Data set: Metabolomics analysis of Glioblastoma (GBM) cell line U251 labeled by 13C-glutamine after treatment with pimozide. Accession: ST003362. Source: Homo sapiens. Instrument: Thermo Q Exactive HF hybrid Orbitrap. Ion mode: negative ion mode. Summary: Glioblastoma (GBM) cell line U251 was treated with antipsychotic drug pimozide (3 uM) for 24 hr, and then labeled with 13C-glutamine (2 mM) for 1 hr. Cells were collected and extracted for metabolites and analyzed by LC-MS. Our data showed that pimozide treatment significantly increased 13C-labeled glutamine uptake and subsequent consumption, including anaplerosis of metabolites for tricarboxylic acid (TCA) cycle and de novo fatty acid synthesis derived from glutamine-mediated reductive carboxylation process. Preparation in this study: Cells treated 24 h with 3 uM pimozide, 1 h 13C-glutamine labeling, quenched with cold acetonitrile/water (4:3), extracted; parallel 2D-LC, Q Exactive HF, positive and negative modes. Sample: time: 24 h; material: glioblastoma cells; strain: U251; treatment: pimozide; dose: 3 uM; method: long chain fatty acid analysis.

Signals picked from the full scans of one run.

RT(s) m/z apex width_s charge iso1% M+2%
733 371.291 9.2e4 3 - - -
733 300.263 6.3e4 2 - - -
733 636.352 3.4e5 5 - - -
733 651.370 2.0e5 5 1 28 -
733 585.348 9.0e4 5 - - -
733 701.027 6.4e4 2 - - -
733 563.346 3.0e5 3 1 37 -
733 577.361 2.6e5 3 1 34 -
733 560.298 2.1e5 6 - - -
733 619.383 2.7e5 3 1 26 -
733 557.290 2.1e5 4 - - -
733 324.125 6.7e4 3 - - -
733 718.355 5.5e4 3 - - -
734 487.020 5.5e4 22 - - -
734 340.204 8.5e4 12 - - -
734 264.161 7.4e4 3 - - -
734 626.327 6.1e4 4 - - -
734 558.292 6.1e4 4 - - -
734 370.261 1.5e5 3 1 20 -
734 381.247 1.2e5 3 1 25 -
734 692.417 1.5e5 10 - - -
734 656.396 8.0e4 3 - - -
734 691.311 8.0e4 4 - - -
735 642.380 1.3e5 2 1 35 -
735 621.306 9.0e4 6 - - -
735 706.433 7.5e4 9 1 42 -
735 483.333 7.0e4 3 - - -
735 693.422 6.1e4 11 - - -
735 398.313 1.1e5 3 - - -
735 507.329 1.3e5 3 - - -
736 546.282 2.1e5 5 1 32 -
736 414.268 7.5e4 3 1 42 -
736 530.317 8.4e4 1 - - -
736 527.312 5.6e4 4 - - -
736 476.315 1.1e5 5 1 26 -
736 319.228 9.0e4 3 - - -
736 529.305 2.6e5 3 - - -
736 419.302 9.7e4 3 - - -
737 384.277 9.7e4 5 - - -
737 405.286 1.2e5 3 - - -
737 248.582 6.2e4 9 - - -
738 494.325 8.5e4 3 - - -
738 385.308 7.6e4 5 - - -
738 570.285 7.2e4 10 - - -
738 282.127 6.1e4 3 - - -
738 521.336 7.6e4 3 - - -
738 365.188 1.8e5 3 1 28 -
738 650.442 1.9e5 3 1 39 -
739 666.401 1.2e5 7 - - -
739 556.269 1.0e5 4 1 34 -
739 680.417 9.1e4 8 1 42 -
739 407.188 2.6e5 10 1 23 -
739 651.377 1.7e5 6 1 38 -
739 430.297 7.7e4 3 - - -
739 580.270 7.1e4 3 - - -
739 648.390 6.6e4 2 - - -
739 519.369 1.6e5 3 - - -
739 416.281 1.4e5 3 1 43 -
739 676.380 7.8e4 3 1 39 -
739 425.110 1.7e5 9 1 33 -
739 283.228 5.6e4 6 - - -
739 703.309 6.3e4 4 - - -
739 465.102 5.9e4 8 - - -
739 373.165 2.0e5 4 - - -
740 520.375 6.0e4 3 - - -
740 505.354 9.3e4 3 - - -
740 438.269 1.7e5 3 1 31 -
740 475.176 7.2e4 9 - - -
740 717.326 6.5e4 4 - - -
740 431.293 2.1e5 3 1 29 -
740 536.300 3.8e5 15 - - -
740 299.260 3.1e5 3 1 22 -
740 548.431 7.5e4 3 1 36 -
740 673.361 7.5e4 5 - - -
740 410.162 6.6e4 9 - - -
740 573.334 8.2e4 3 - - -
741 278.185 7.3e4 23 - - -
742 535.349 9.2e4 3 - - -
742 538.315 6.9e4 6 - - -
742 271.192 1.2e5 4 - - -
742 521.333 1.1e5 3 1 32 -
742 678.398 6.9e4 4 - - -
742 333.221 5.9e4 8 - - -
743 432.243 3.4e5 10 1 26 -
743 692.415 9.0e4 8 - - -
743 242.163 1.9e5 4 - - -
743 506.289 1.7e5 4 1 29 -
743 681.327 1.6e5 4 1 36 -
744 667.309 1.6e5 4 1 29 -
744 699.247 1.2e5 3 1 38 -
744 630.251 6.4e4 2 - - -
744 606.379 6.2e4 3 - - -
744 521.276 1.6e5 6 - - -
744 321.244 5.8e4 6 - - -
744 251.203 6.4e4 5 - - -
744 342.247 5.8e4 6 - - -
744 220.961 6.2e4 19 - - -
745 519.406 9.7e4 3 1 38 -
745 508.341 7.5e4 3 - - -
745 505.390 1.1e5 3 1 38 -
745 705.325 9.1e4 7 - - -
745 388.308 1.1e5 3 1 22 -
745 381.247 2.2e5 3 1 28 -
745 598.315 1.8e5 6 - - -
745 402.323 7.8e4 3 - - -
746 421.297 6.1e4 3 - - -
746 285.244 1.9e5 3 - - -
746 323.260 7.6e4 3 - - -
746 691.310 1.1e5 6 - - -
746 349.206 9.9e4 8 - - -
747 459.349 6.3e4 3 - - -
747 617.359 6.2e4 5 - - -
747 700.383 1.8e5 3 1 41 -
747 615.380 1.4e5 3 1 40 -
747 690.310 1.1e5 3 - - -
747 686.367 1.3e5 3 - - -
747 714.398 6.6e4 3 1 44 -
747 648.326 6.7e4 5 - - -
748 521.336 6.3e4 3 - - -
748 612.326 1.7e5 11 1 27 -
748 227.191 8.1e4 3 - - -
748 466.331 3.0e5 3 - - -
748 397.260 8.5e4 3 - - -
748 467.335 8.2e4 3 - - -
748 411.276 7.2e4 3 - - -
748 535.349 6.2e4 3 - - -
748 519.369 1.9e5 3 1 41 -
749 505.354 1.1e5 3 1 30 -
749 395.170 2.8e5 3 1 15 -
749 464.315 2.7e5 3 1 30 -
750 315.254 2.2e5 4 1 21 -
750 606.380 8.4e4 3 - - -
750 648.390 5.9e4 3 - - -
750 461.328 3.3e5 3 1 30 -
750 433.103 3.1e5 3 1 34 21
750 387.098 2.8e5 3 1 41 22
750 637.390 8.5e4 3 - - -
750 751.020 6.1e4 1 - - -
750 311.202 6.0e4 3 - - -
750 591.293 1.3e5 4 - - -
750 475.344 1.0e5 3 1 32 -
751 513.302 1.3e5 3 1 24 -
751 650.403 1.1e5 3 - - -
751 577.276 1.4e5 4 - - -
751 551.384 2.6e5 3 1 26 -
751 636.387 2.5e5 3 - - -
751 626.316 1.4e5 3 1 47 -
751 494.362 1.2e5 3 1 27 -
751 398.328 1.0e5 5 1 29 -
751 573.302 8.3e4 5 - - -
751 412.344 6.8e4 5 - - -
751 649.338 3.2e5 3 1 36 9
751 695.344 2.3e5 4 1 32 -
751 673.340 2.0e5 3 1 42 -
751 622.374 1.8e5 3 - - -
751 624.227 8.7e4 1 - - -
751 544.353 8.0e4 3 - - -
751 610.218 7.9e4 3 - - -
751 515.310 6.1e4 3 - - -
752 609.216 1.9e5 3 - - -
752 248.080 2.3e5 8 2 30 -
752 497.168 1.1e5 9 - - -
752 345.284 1.2e5 3 - - -
752 356.281 1.2e5 3 - - -
752 592.292 5.6e4 4 - - -
753 358.297 3.7e5 3 1 22 -
753 299.260 3.1e5 3 1 21 -
753 345.244 1.3e5 3 - - -
753 459.230 5.7e4 4 - - -
753 367.286 1.3e5 5 - - -
753 358.240 2.8e5 3 1 26 -
753 614.270 7.9e4 3 - - -
753 447.334 1.7e5 5 - - -
753 625.228 1.3e5 11 1 40 -
753 228.991 7.4e4 23 - - -
753 628.285 7.2e4 3 - - -
753 596.298 5.9e4 4 - - -
753 694.433 5.9e4 8 - - -
753 496.306 5.6e4 3 - - -
754 624.227 2.8e5 13 - - -
754 433.317 2.0e5 6 - - -
754 370.146 8.4e4 3 - - -
754 677.387 9.2e4 3 - - -
754 561.311 8.5e4 3 - - -
754 480.280 8.1e4 6 - - -
755 662.366 1.7e5 3 - - -
755 576.322 1.1e5 7 - - -
755 456.243 1.4e5 4 - - -
755 591.379 3.6e5 3 1 37 -
755 676.382 2.8e5 4 - - -
755 560.308 2.1e5 3 - - -
755 534.357 1.3e5 3 - - -
755 323.145 9.5e4 2 - - -
755 584.349 9.5e4 3 - - -
755 437.267 8.1e4 11 - - -
755 663.370 5.6e4 3 - - -
755 479.278 3.3e5 10 - - -
755 495.272 2.4e5 7 - - -
755 476.279 2.1e5 11 - - -
755 275.202 1.6e5 3 1 21 -
